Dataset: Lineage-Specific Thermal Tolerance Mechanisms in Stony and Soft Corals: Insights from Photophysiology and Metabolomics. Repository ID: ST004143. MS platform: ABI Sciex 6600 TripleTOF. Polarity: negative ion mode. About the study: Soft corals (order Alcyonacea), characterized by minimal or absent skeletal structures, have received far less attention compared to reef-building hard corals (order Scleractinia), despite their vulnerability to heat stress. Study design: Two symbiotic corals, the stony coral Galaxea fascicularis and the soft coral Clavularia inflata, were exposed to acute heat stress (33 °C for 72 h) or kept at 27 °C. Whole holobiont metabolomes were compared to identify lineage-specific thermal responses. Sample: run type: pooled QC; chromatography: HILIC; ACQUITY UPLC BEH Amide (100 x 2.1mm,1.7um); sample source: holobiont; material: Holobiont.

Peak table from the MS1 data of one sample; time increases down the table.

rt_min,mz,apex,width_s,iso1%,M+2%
5.68,644.801,1.1e6,7,-,-
5.68,726.747,6.8e5,7,-,-
5.68,292.828,6.1e5,6,-,-
5.69,232.046,4.0e6,3,-,-
5.69,686.812,9.7e5,8,-,-
5.71,180.030,3.6e6,13,8,-
5.71,159.030,2.6e6,15,7,-
5.72,160.062,4.8e6,5,6,-
5.72,88.040,1.5e6,5,-,-
5.74,189.031,7.2e5,18,-,-
5.76,138.971,2.4e6,4,-,-
5.76,198.992,2.3e6,3,-,-
5.77,376.906,6.6e5,9,-,-
5.78,194.906,1.5e6,4,-,-
5.79,163.025,1.2e6,15,-,-
5.79,94.981,9.8e5,17,-,-
5.80,193.035,2.9e6,7,-,-
5.80,157.098,1.9e6,5,-,-
5.80,202.120,1.6e6,16,-,-
5.80,184.109,9.5e5,5,-,-
5.80,195.051,9.2e5,19,-,-
5.80,165.041,7.7e5,20,-,-
5.80,113.108,6.2e5,5,-,-
5.82,218.031,1.1e6,4,-,-
5.82,243.018,9.1e5,4,-,-
5.83,158.046,9.7e6,5,6,-
5.83,167.046,9.1e6,3,7,-
5.83,157.062,2.0e6,5,-,-
5.83,301.141,9.0e5,4,-,-
5.84,197.057,1.0e7,3,9,-
5.84,91.030,7.9e6,20,-,-
5.84,170.046,3.4e6,3,-,-
5.84,319.115,1.8e6,3,-,-
5.84,146.082,1.4e6,4,-,-
5.84,220.119,1.2e6,4,-,-
5.85,79.030,4.9e6,4,-,-
5.86,212.068,6.3e5,9,-,-
5.87,99.020,1.1e7,15,-,-
5.87,191.056,1.1e6,11,-,-
5.87,285.029,9.8e5,8,-,-
5.87,495.184,6.1e5,4,-,-
5.88,101.024,3.2e6,5,-,-
5.89,149.072,7.6e6,5,11,-
5.89,525.161,1.7e6,3,25,-
5.89,225.008,1.0e6,3,-,-
5.89,583.144,9.8e5,3,-,-
5.89,72.009,7.8e5,81,-,-
5.90,325.102,2.8e6,5,15,-
5.90,509.188,2.2e6,3,20,-
5.90,325.089,1.7e6,5,26,15
5.90,225.088,1.7e6,5,-,-
5.90,341.065,1.5e6,5,-,-
5.90,167.083,1.1e6,5,-,-
5.90,423.068,7.0e5,5,-,-
5.90,407.092,6.8e5,5,-,-
5.90,166.984,6.5e5,15,-,-
5.91,99.020,1.1e7,7,-,-
5.91,87.020,5.6e6,9,4,-
5.91,145.014,4.3e6,5,7,-
5.91,101.024,3.8e6,4,-,-
5.91,129.019,2.2e6,10,-,-
5.91,260.078,6.6e5,18,-,-
5.93,103.004,8.5e5,21,-,-
5.94,269.114,1.2e6,4,-,-
5.94,130.051,8.7e5,11,-,-
5.96,193.072,5.4e6,4,7,-
5.96,359.015,1.6e6,11,27,18
5.96,175.061,1.2e6,5,-,-
5.96,125.024,6.5e5,4,-,-
5.97,374.992,1.3e6,9,-,-
5.97,205.035,7.0e5,4,-,-
5.97,156.067,6.2e5,7,-,-
5.98,161.046,3.0e6,5,7,-
5.99,205.000,1.9e6,18,-,-
5.99,286.087,6.7e5,7,-,-
6.00,404.105,3.9e6,3,13,-
6.00,377.086,2.6e6,3,-,-
6.00,122.036,1.6e6,29,-,-
6.00,172.062,1.1e6,7,-,-
6.00,401.130,8.3e5,3,-,-
6.00,379.082,8.3e5,3,-,-
6.00,73.041,8.2e5,16,-,-
6.00,423.115,6.5e5,3,-,-
6.04,87.020,5.7e6,14,-,-
6.04,503.162,1.9e6,3,16,-
6.04,236.990,8.9e5,15,-,-
6.05,99.020,1.1e7,11,-,-
6.05,112.015,3.4e6,47,-,-
6.05,179.056,7.6e5,21,-,-
6.06,194.906,9.7e6,10,-,-
6.06,116.929,8.3e6,6,-,-
6.06,195.906,1.4e6,10,-,-
6.06,171.041,7.7e5,5,-,-
6.06,176.093,7.5e5,13,-,-
6.07,74.025,1.1e6,81,-,-
6.07,117.929,8.9e5,13,-,-
6.08,197.808,1.6e6,3,-,-
6.08,195.811,1.3e6,2,-,-
6.08,486.250,1.0e6,4,-,-
6.08,272.883,7.1e5,6,-,-
6.10,156.103,6.1e5,3,-,-
6.10,172.098,6.1e5,3,-,-
6.11,91.030,7.4e6,21,-,-
6.11,282.096,3.7e6,3,-,-
6.11,304.078,6.9e5,3,-,-
6.14,474.941,1.3e6,5,-,-
6.14,80.012,6.5e5,4,-,-
6.15,516.952,5.4e6,8,-,-
6.15,434.949,4.9e6,9,-,-
6.15,204.971,4.2e6,11,-,-
6.15,728.881,2.8e6,7,-,-
6.15,556.945,2.0e6,9,-,-
6.15,162.960,1.1e6,10,-,-
6.15,73.000,9.0e5,4,-,-
6.15,393.972,8.8e5,8,-,-
6.15,552.999,7.5e5,6,-,-
6.16,450.980,1.4e7,8,-,-
6.16,368.977,9.6e6,9,11,-
6.16,286.974,6.9e6,9,-,-
6.16,810.883,3.8e6,6,-,-
6.16,826.914,2.4e6,7,-,-
6.16,916.848,2.4e6,5,-,-
6.16,396.972,2.2e6,7,-,-
6.16,736.896,2.2e6,7,-,-
6.16,247.985,1.9e6,9,-,-
6.16,565.969,1.4e6,5,-,-
6.16,936.844,1.4e6,6,-,-
6.16,969.830,1.3e6,5,-,-
6.16,842.860,1.3e6,6,-,-
6.16,540.913,1.1e6,9,-,-
6.16,662.909,1.1e6,8,-,-
6.16,392.938,9.6e5,9,-,-
6.16,754.940,9.0e5,3,-,-
6.16,272.013,8.7e5,7,-,-
6.16,895.842,8.6e5,5,-,-
6.16,887.828,7.9e5,5,-,-
6.16,850.876,7.3e5,7,-,-
6.17,1056.892,4.0e6,5,24,-
6.17,716.900,2.8e6,7,-,-
6.17,830.880,2.7e6,5,-,-
6.17,769.882,2.6e6,6,-,-
6.17,1072.923,2.3e6,5,61,-
6.17,924.864,2.3e6,5,-,-
6.17,982.906,2.3e6,4,-,-
6.17,122.022,2.2e6,9,-,-
6.17,744.912,1.9e6,7,-,-
6.17,1027.872,1.7e6,5,-,-
6.17,1010.832,1.3e6,6,-,-
6.17,836.442,1.3e6,4,-,-
6.17,811.385,1.3e6,6,-,-
6.17,748.877,1.3e6,6,-,-
6.17,1018.847,1.2e6,6,-,-
6.17,875.845,1.2e6,7,-,-
6.17,314.969,1.2e6,8,-,-
6.17,801.859,1.1e6,6,-,-
6.17,331.000,1.1e6,7,-,-
6.17,932.879,1.0e6,7,-,-
6.17,1028.373,1.0e6,7,-,-
6.17,545.016,7.5e5,8,-,-
6.18,263.013,1.3e7,7,10,-
6.18,591.025,1.2e7,5,15,-
6.18,598.955,1.2e7,7,20,8
6.18,868.925,1.0e7,5,23,7
6.18,950.928,9.6e6,5,18,-
6.18,733.940,8.1e6,5,22,-
6.18,639.956,7.5e6,5,17,-
6.18,659.953,7.0e6,5,-,-
6.18,827.923,6.9e6,4,19,-
6.18,627.976,6.1e6,5,40,-
6.18,745.920,6.0e6,5,19,-
6.18,794.938,5.0e6,5,-,-
6.18,839.904,4.9e6,4,-,-
6.18,909.926,4.8e6,3,-,-
6.18,638.948,4.8e6,7,-,-
6.18,647.973,4.6e6,5,-,-
6.18,806.919,4.5e6,5,-,-
6.18,765.917,4.5e6,5,49,-
6.18,715.039,4.2e6,5,-,-
6.18,586.974,4.1e6,4,-,-
6.18,757.902,4.1e6,5,-,-
6.18,750.981,3.9e6,5,-,-
6.18,835.940,3.4e6,5,-,-
6.18,859.901,3.4e6,5,-,-
6.18,1090.973,3.4e6,5,29,-
6.18,818.900,3.3e6,5,-,-
6.18,990.920,3.3e6,5,78,-
6.18,888.921,3.1e6,5,-,-
6.18,722.462,2.9e6,4,50,-
6.18,560.978,2.8e6,6,33,-
6.18,455.013,2.8e6,5,-,-
6.18,701.456,2.7e6,4,-,-
6.18,900.905,2.6e6,5,62,-
6.18,828.424,2.6e6,4,-,-
6.18,642.982,2.6e6,5,38,-
6.18,1048.963,2.6e6,5,-,-
6.18,876.941,2.5e6,4,-,-
6.18,640.459,2.5e6,5,49,-
6.18,953.885,2.5e6,4,59,-
6.18,693.441,2.5e6,5,80,-
6.18,683.914,2.5e6,7,46,-
